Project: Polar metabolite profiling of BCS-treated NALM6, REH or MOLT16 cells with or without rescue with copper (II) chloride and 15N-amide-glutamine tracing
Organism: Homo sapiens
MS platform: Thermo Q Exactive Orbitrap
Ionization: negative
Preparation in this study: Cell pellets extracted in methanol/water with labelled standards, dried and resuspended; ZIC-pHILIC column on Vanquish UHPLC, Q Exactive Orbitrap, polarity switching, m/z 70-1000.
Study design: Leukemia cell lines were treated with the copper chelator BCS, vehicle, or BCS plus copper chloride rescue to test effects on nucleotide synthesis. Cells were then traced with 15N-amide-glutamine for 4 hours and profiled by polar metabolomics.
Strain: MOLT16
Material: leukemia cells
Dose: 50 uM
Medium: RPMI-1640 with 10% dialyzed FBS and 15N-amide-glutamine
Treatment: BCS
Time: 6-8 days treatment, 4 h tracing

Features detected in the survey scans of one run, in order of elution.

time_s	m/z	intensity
64	135.069	4.5e5
64	121.042	4.4e5
64	189.080	4.1e5
64	177.080	3.5e5
64	160.053	3.3e5
64	133.042	3.3e5
64	149.048	3.3e5
64	201.079	3.2e5
64	138.069	3.1e5
64	166.064	3.0e5
64	146.074	3.0e5
64	202.075	2.9e5
64	186.080	2.9e5
64	164.048	2.8e5
64	173.085	2.8e5
64	205.074	2.7e5
64	144.058	2.7e5
64	139.053	2.6e5
64	216.090	2.6e5
64	193.074	2.5e5
64	200.095	2.4e5
64	173.048	2.3e5
64	190.075	2.3e5
64	228.090	2.3e5
64	134.074	2.3e5
64	127.053	2.3e5
64	172.064	2.2e5
64	146.038	2.1e5
64	191.059	2.1e5
64	140.048	2.0e5
64	151.064	2.0e5
64	204.090	2.0e5
64	176.048	1.9e5
64	191.095	1.8e5
64	165.080	1.8e5
64	203.095	1.7e5
64	137.048	1.7e5
64	184.064	1.7e5
64	232.085	1.7e5
64	225.091	1.7e5
64	217.074	1.6e5
64	210.080	1.6e5
64	219.090	1.6e5
64	214.075	1.6e5
64	185.084	1.6e5
64	183.069	1.6e5
64	255.101	1.5e5
64	160.064	1.5e5
68	122.038	6.3e5
68	161.048	2.9e5
68	108.022	2.4e5
68	178.064	2.3e5
70	80.965	1.5e6
86	80.965	1.5e6
101	116.027	1.9e5
103	788.547	1.2e6
103	810.531	6.7e5
103	836.546	6.3e5
103	834.531	4.9e5
103	760.515	3.8e5
103	838.562	3.5e5
103	812.546	3.4e5
103	883.536	3.1e5
103	786.531	3.0e5
103	534.304	2.6e5
103	857.520	2.6e5
103	861.552	2.5e5
103	863.567	2.0e5
103	98.398	1.7e5
104	122.038	3.7e5
104	747.519	3.4e5
104	774.546	2.2e5
104	131.038	2.1e5
104	393.769	1.9e5
105	434.310	2.9e5
105	626.273	2.4e5
106	654.304	1.7e6
106	325.185	1.5e6
106	722.515	1.4e6
106	766.542	1.4e6
106	284.268	1.3e6
106	311.170	1.1e6
106	750.546	9.7e5
106	265.149	9.0e5
106	484.307	8.8e5
106	748.530	7.9e5
106	339.201	5.5e5
106	312.292	3.0e5
106	764.525	2.7e5
106	284.260	2.7e5
106	871.592	2.7e5
106	776.562	2.4e5
106	790.546	2.2e5
106	536.507	1.8e5
106	858.524	1.7e5
106	913.582	1.5e5
107	298.944	7.3e5
107	281.249	5.9e5
107	856.608	1.5e5
108	269.249	2.5e5
108	746.515	5.2e5
108	849.606	1.6e5
110	842.557	8.2e5
110	868.573	5.3e5
110	297.154	4.6e5
110	829.581	2.4e5
110	827.566	2.0e5
110	378.817	1.9e5
110	422.773	1.8e5
110	269.213	1.8e5
110	334.002	1.7e5
110	866.557	1.6e5
110	744.556	1.6e5
111	447.136	4.4e5
111	244.009	2.2e5
111	135.032	4.2e5
111	854.594	3.1e5
111	778.562	2.5e5
111	279.161	2.1e5
113	336.328	4.7e5
113	241.218	3.3e5
113	349.009	1.6e6
113	347.035	1.6e6
113	374.246	1.1e6
113	276.988	8.9e5
113	308.982	8.3e5
113	846.589	8.1e5
113	408.981	8.1e5
113	180.014	7.6e5
113	227.203	7.0e5
113	870.588	6.4e5
113	818.558	5.9e5
113	794.555	5.6e5
113	243.017	5.4e5
113	828.578	4.9e5
113	848.603	3.9e5
113	305.020	3.5e5
113	151.982	3.0e5
113	108.005	2.3e5
113	826.563	2.3e5
113	94.115	2.1e5
113	806.558	2.1e5
113	506.979	1.9e5
113	382.998	1.8e5
113	852.578	1.8e5
113	426.988	1.6e5
113	316.011	1.6e5
113	806.594	1.6e5
114	454.970	1.7e6
114	275.980	6.7e5
114	485.993	3.7e5
114	350.017	1.6e5
114	152.990	2.2e6
114	792.541	1.2e6
114	248.081	4.8e5
114	751.550	4.2e5
114	168.968	3.0e5
114	423.229	2.8e5
114	528.274	2.6e5
114	257.990	2.3e5
114	844.570	2.3e5
114	337.013	1.9e5
115	260.993	5.5e5
115	239.130	2.1e5
116	332.007	2.2e6
116	309.172	1.7e6
116	364.986	1.6e6
116	307.990	1.2e6
116	265.030	9.1e5
116	352.972	5.6e5
116	391.025	4.7e5
116	224.003	4.4e5
116	212.003	4.3e5
116	210.042	3.8e5
116	420.034	3.7e5
116	798.251	3.6e5
116	185.970	3.3e5
116	269.140	3.3e5
116	423.036	3.1e5
116	427.000	2.9e5
116	379.040	2.9e5
116	336.022	2.8e5
116	122.993	2.6e5
116	350.014	2.3e5
116	290.991	2.2e5
116	105.752	2.2e5
116	94.754	2.0e5
116	378.806	1.9e5
116	179.019	1.8e5
116	351.005	1.8e5
116	422.760	1.7e5
116	410.979	1.7e5
117	132.058	1.4e6
117	134.038	9.8e5
117	121.054	9.4e5
117	145.054	9.2e5
117	136.053	8.5e5
117	107.038	8.4e5
117	122.038	7.0e5
117	175.064	6.4e5
117	118.043	5.8e5
117	150.069	5.8e5
117	147.069	5.0e5
117	259.985	4.5e5
117	159.069	4.3e5
117	162.069	4.0e5
117	189.080	3.8e5
117	125.037	3.8e5
117	157.053	3.8e5
117	375.250	2.7e5
117	186.080	2.4e5
117	107.026	2.1e5
117	228.090	1.8e5
118	422.767	2.4e5
118	378.812	2.0e5
119	80.965	1.5e6
119	763.563	4.1e5
119	393.023	3.1e5
119	409.985	1.7e5
120	458.971	2.0e5
120	482.256	1.7e5
120	239.061	1.6e5
120	352.982	1.6e5
120	425.005	5.6e5
120	258.008	4.1e5
120	350.985	2.7e5
120	205.161	2.0e5
120	332.976	1.8e5
120	116.027	1.6e5
121	503.975	1.6e5
122	456.976	5.3e5
122	135.032	4.5e5
122	185.156	2.4e5
122	271.229	1.7e5
122	273.479	1.7e5
122	249.151	1.6e5
123	171.141	7.0e5
123	349.978	3.3e5
123	584.358	2.6e5
123	131.038	1.6e5
123	251.484	1.5e5
125	157.125	1.8e6
125	764.565	2.1e5
125	639.901	2.0e5
125	556.327	1.8e5
126	333.092	8.0e5
126	591.945	1.7e5
126	192.050	1.2e6
126	289.102	2.4e5
127	165.042	7.6e5
127	242.053	5.9e5
127	376.062	3.4e5
127	212.013	3.2e5
127	332.072	2.9e5
127	776.562	1.7e5
127	153.993	1.5e5
129	316.041	4.6e5
129	123.017	2.6e5
132	242.177	2.1e6
132	143.109	9.7e5
132	378.024	7.7e5
132	272.051	5.4e5
132	284.051	3.9e5
132	152.019	2.2e5
132	279.045	2.2e5
132	334.033	2.1e5
133	391.287	1.8e6
133	272.063	1.3e6
133	770.056	5.6e5
133	151.011	5.3e5
133	254.053	5.2e5
133	197.997	2.4e5
133	393.982	2.0e5
135	457.055	4.6e5
136	268.074	1.0e6
138	129.094	8.2e5
138	228.161	2.9e5
138	295.899	2.4e5
139	226.182	1.6e5
139	133.054	1.6e5
142	647.990	8.1e5
142	570.041	2.7e5
142	204.079	2.3e5
145	446.972	2.2e6
145	648.984	4.5e5
145	503.983	3.6e5
145	547.079	3.6e5
145	458.068	3.2e5
145	171.104	3.7e5
145	703.997	2.8e5
145	135.988	2.6e5
145	206.058	2.3e5
145	527.035	2.2e5
145	255.061	2.1e5
145	165.994	2.1e5
146	623.981	1.8e5
147	141.984	1.6e6
147	125.990	1.5e6
147	126.997	1.3e6
147	236.003	9.8e5
147	277.029	6.5e5
147	192.014	6.4e5
147	518.052	5.9e5
147	128.995	4.8e5
147	143.981	4.6e5
147	197.013	4.1e5
147	127.987	4.1e5
147	561.149	3.1e5
147	279.993	2.7e5
147	181.993	2.3e5
147	505.122	2.0e5
148	334.051	6.6e5
148	105.047	1.1e6
148	150.045	9.1e5
148	497.094	8.4e5
148	111.058	6.6e5
148	93.046	4.8e5
148	140.037	4.1e5
148	82.030	3.4e5
148	193.027	2.0e5
148	246.089	1.7e5
148	482.758	1.7e5
148	362.046	1.5e5
149	109.042	2.2e6
149	253.047	1.5e6
149	167.048	1.3e6
149	134.050	1.2e6
149	145.054	1.2e6
149	137.037	1.1e6
149	122.027	1.0e6
149	95.025	9.7e5
149	274.003	9.5e5
149	112.042	8.9e5
149	257.982	8.7e5
149	491.107	8.5e5
149	91.030	8.4e5
149	117.048	7.5e5
149	107.038	7.4e5
149	119.027	7.1e5
149	106.019	6.4e5
149	150.069	6.2e5
149	94.030	5.6e5
149	124.053	5.3e5
149	139.053	4.9e5
149	153.024	4.9e5
149	177.032	4.7e5
149	123.022	4.6e5
149	220.020	4.6e5
149	82.041	4.4e5
149	584.111	4.3e5
149	107.026	4.0e5
149	229.024	3.6e5
149	138.069	3.4e5
149	267.100	3.3e5
149	677.052	3.0e5
149	172.053	3.0e5
149	228.090	2.9e5
149	162.041	2.8e5
149	108.066	2.7e5
149	232.025	2.2e5
149	157.088	2.2e5
149	267.063	2.2e5
149	238.050	2.1e5
149	230.106	2.0e5
149	562.153	1.9e5
149	312.997	1.9e5
149	107.993	1.9e5
149	298.944	1.9e5
149	339.084	1.8e5
149	173.120	1.7e5
149	255.101	1.6e5
149	110.993	1.5e5
151	132.058	1.6e6
151	148.053	1.0e6
151	147.058	8.7e5
151	171.069	8.6e5
151	134.038	8.5e5
151	157.053	8.0e5
151	130.043	7.8e5
151	118.043	7.5e5
151	120.058	7.3e5
151	133.054	7.0e5
151	163.064	6.8e5
151	122.038	6.1e5
151	162.069	5.5e5
151	147.069	5.1e5
151	175.064	4.7e5
151	161.048	4.3e5
151	160.053	4.0e5
151	187.064	4.0e5
151	146.074	3.2e5
151	125.037	3.1e5
151	172.064	2.9e5
151	177.080	2.8e5
151	186.080	2.6e5
151	97.041	2.2e5
151	152.048	2.2e5
151	225.090	2.1e5
151	124.042	1.8e5
151	242.106	1.7e5
